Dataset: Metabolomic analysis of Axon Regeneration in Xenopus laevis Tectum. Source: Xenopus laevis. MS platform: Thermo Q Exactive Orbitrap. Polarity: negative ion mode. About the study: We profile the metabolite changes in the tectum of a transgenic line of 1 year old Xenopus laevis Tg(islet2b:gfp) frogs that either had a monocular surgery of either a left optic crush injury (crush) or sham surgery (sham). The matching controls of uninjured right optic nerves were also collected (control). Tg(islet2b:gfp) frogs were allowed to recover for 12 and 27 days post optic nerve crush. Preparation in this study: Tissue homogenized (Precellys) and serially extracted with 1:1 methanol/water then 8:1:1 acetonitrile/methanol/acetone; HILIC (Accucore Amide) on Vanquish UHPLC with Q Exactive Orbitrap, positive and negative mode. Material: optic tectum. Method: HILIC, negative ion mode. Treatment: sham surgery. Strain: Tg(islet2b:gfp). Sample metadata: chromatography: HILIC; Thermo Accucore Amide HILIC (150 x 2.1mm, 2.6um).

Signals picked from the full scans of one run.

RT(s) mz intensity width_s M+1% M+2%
273 164.8319 8.8e3 21 - -
273 284.0813 8.6e3 16 - -
273 175.0485 8.2e3 19 - -
273 135.9120 8.1e3 9 - -
273 87.7216 7.7e3 6 - -
273 321.1033 7.6e3 4 - -
273 172.0273 6.7e3 12 - -
273 194.9239 6.7e3 12 - -
273 164.1016 6.3e3 9 - -
273 207.8435 5.5e3 5 - -
273 172.0659 5.3e3 7 - -
274 248.9607 2.7e4 8 - -
274 87.7227 1.2e4 3 - -
274 789.5091 9.8e3 6 - -
274 992.4242 8.5e3 4 - -
274 438.2437 7.3e3 4 - -
274 288.0873 7.0e3 15 - -
274 111.0188 6.1e3 3 - -
277 206.9444 5.0e3 8 - -
279 199.8102 3.6e4 8 - -
279 225.8972 1.6e4 10 - -
279 195.8022 1.5e4 9 - -
279 112.9824 9.2e3 9 - -
279 422.2305 8.5e3 22 - -
279 265.1482 6.6e3 5 - -
279 227.8942 4.5e3 5 - -
280 182.8961 3.9e4 6 - -
280 249.9419 2.0e4 21 - -
280 384.1610 1.2e4 9 - -
280 879.1749 1.0e4 7 - -
280 158.9778 9.8e3 9 - -
280 211.0585 9.4e3 18 - -
280 264.1357 6.8e3 7 - -
281 189.9311 6.2e4 10 - -
281 128.9586 4.2e4 6 - -
281 260.1407 3.9e4 6 - -
281 146.9378 3.8e4 18 - -
281 204.9437 3.0e4 17 - -
281 246.1250 2.7e4 6 - -
281 118.9297 1.9e4 6 - -
281 219.0905 1.6e4 5 - -
281 194.9148 1.5e4 9 - -
281 89.0232 1.5e4 7 - -
281 108.9009 1.5e4 6 - -
281 105.9593 1.5e4 9 - -
281 237.0994 1.3e4 7 - -
281 87.7227 1.3e4 9 - -
281 218.8170 1.1e4 10 - -
281 275.8244 1.0e4 8 - -
281 220.0999 8.2e3 9 - -
281 277.1309 7.7e3 17 - -
281 258.9848 7.5e3 27 - -
281 116.0029 7.3e3 7 - -
281 293.1762 5.3e3 18 - -
282 495.7299 6.3e4 5 - -
282 223.7984 6.2e4 6 - -
282 215.8683 6.1e4 5 - -
282 157.8623 6.0e4 4 - -
282 413.6505 5.8e4 4 - -
282 221.8004 5.7e4 7 - -
282 126.8800 5.6e4 7 - -
282 102.9557 5.4e4 6 - -
282 206.8398 5.4e4 4 - -
282 415.6474 5.2e4 4 - -
282 92.9268 5.2e4 6 - -
282 169.8733 5.1e4 8 - -
282 156.0560 4.7e4 6 - -
282 125.8720 4.7e4 4 - -
282 217.8653 4.6e4 5 - -
282 437.6876 4.4e4 5 - -
282 159.8593 4.3e4 4 - -
282 232.1091 4.3e4 6 - -
282 174.9555 4.3e4 27 - -
282 155.8734 4.3e4 10 - -
282 165.0004 4.3e4 6 - -
282 127.8964 4.2e4 5 - -
282 180.9725 4.2e4 5 - -
282 208.8369 4.2e4 4 - -
282 148.0065 4.1e4 10 - -
282 258.8191 4.1e4 4 - -
282 217.8598 4.0e4 4 - -
282 411.6534 3.9e4 6 - -
282 305.9635 3.9e4 5 - -
282 248.9605 3.9e4 5 - -
282 94.9239 3.9e4 5 - -
282 128.8771 3.8e4 5 - -
282 209.0614 3.8e4 10 - -
282 469.7129 3.5e4 4 - -
282 171.8704 3.3e4 9 - -
282 181.8386 3.3e4 4 - -
282 503.7179 3.3e4 6 - -
282 165.8432 3.2e4 5 - -
282 135.9701 3.1e4 9 - -
282 252.1089 3.1e4 9 21 -
282 225.7955 3.1e4 6 - -
282 256.8220 3.0e4 5 - -
282 265.8511 3.0e4 5 - -
282 261.8133 2.9e4 5 - -
282 201.1224 2.8e4 6 - -
282 168.8748 2.7e4 4 - -
282 267.8483 2.6e4 4 - -
282 467.7160 2.6e4 7 - -
282 253.8270 2.6e4 5 - -
282 181.8368 2.5e4 6 - -
282 184.8860 2.4e4 9 - -
282 307.9610 2.4e4 6 - -
282 208.0695 2.3e4 7 - -
282 210.0711 2.3e4 9 - -
282 181.8993 2.3e4 16 - -
282 225.8464 2.2e4 4 - -
282 299.8664 2.2e4 6 - -
282 174.8643 2.2e4 15 - -
282 208.0589 2.2e4 8 - -
282 251.1151 2.2e4 7 - -
282 164.9266 2.2e4 6 - -
282 118.0036 2.1e4 5 - -
282 445.6758 2.1e4 5 - -
282 127.8691 1.9e4 4 - -
282 297.8694 1.9e4 5 - -
282 409.6566 1.8e4 6 - -
282 188.9327 1.7e4 13 - -
282 238.8582 1.7e4 6 - -
282 157.8717 1.7e4 8 - -
282 179.8398 1.7e4 9 - -
282 199.7968 1.6e4 6 - -
282 391.1894 1.6e4 8 - -
282 417.6445 1.6e4 7 - -
282 240.8553 1.6e4 5 - -
282 87.7273 1.5e4 6 - -
282 104.9528 1.5e4 7 - -
282 471.7101 1.5e4 14 - -
282 145.9408 1.3e4 10 - -
282 110.9989 1.3e4 8 - -
282 248.8872 1.3e4 9 - -
282 293.0896 1.3e4 8 - -
282 96.9589 1.3e4 8 - -
282 191.8545 1.3e4 7 - -
282 789.5442 1.3e4 4 - -
282 87.7282 1.2e4 3 - -
282 178.9037 1.2e4 8 - -
282 121.0033 1.2e4 8 - -
282 454.6771 1.1e4 7 - -
282 142.8958 1.1e4 19 - -
282 395.1760 1.1e4 8 - -
282 131.0353 1.1e4 8 - -
282 229.8841 1.0e4 5 - -
282 260.8163 1.0e4 5 - -
282 186.8831 1.0e4 10 - -
282 122.8931 1.0e4 6 - -
282 182.8994 1.0e4 6 - -
282 138.0188 1.0e4 6 - -
282 416.6086 1.0e4 4 - -
282 270.0655 9.6e3 10 - -
282 245.9474 9.5e3 9 - -
282 325.1847 9.5e3 18 - -
282 98.0236 9.2e3 8 - -
282 316.9481 9.2e3 5 - -
282 220.7975 9.2e3 7 - -
282 201.0644 8.9e3 6 - -
282 309.9585 8.9e3 9 - -
282 126.9793 8.8e3 8 - -
282 140.9852 8.7e3 15 - -
282 191.9285 8.6e3 9 - -
282 505.7149 8.4e3 12 - -
282 273.8274 8.2e3 8 - -
282 227.7935 8.2e3 7 - -
282 130.9952 7.7e3 12 - -
282 241.7581 7.6e3 15 - -
282 231.8811 6.8e3 10 - -
282 117.0196 6.6e3 10 - -
282 263.1153 6.2e3 30 - -
283 87.7264 1.4e4 7 - -
283 309.1017 4.9e3 14 - -
284 197.7330 9.0e3 13 - -
284 144.9766 6.9e3 9 - -
285 254.1066 6.6e3 9 - -
285 265.1482 6.3e3 24 - -
285 422.2305 6.2e3 9 - -
289 235.9261 4.7e4 13 - -
289 594.3227 1.0e4 8 - -
289 311.1691 6.4e3 10 - -
289 159.9936 6.4e3 6 - -
289 329.1530 4.2e3 8 - -
289 181.9024 3.5e3 9 - -
290 223.8495 5.8e4 5 - -
290 138.8593 5.6e4 5 - -
290 195.8064 5.3e4 5 - -
290 102.9557 5.1e4 4 - -
290 179.8415 4.2e4 4 - -
290 189.9312 3.9e4 4 - -
290 180.9726 2.0e4 5 - -
290 197.8367 1.8e4 6 - -
290 418.0813 1.5e4 15 - -
290 197.7778 1.5e4 4 - -
290 195.8396 1.4e4 7 - -
290 195.7816 1.3e4 5 - -
290 208.0593 1.2e4 8 - -
290 197.7803 1.1e4 5 - -
290 94.9894 1.1e4 6 - -
290 195.8833 9.1e3 6 - -
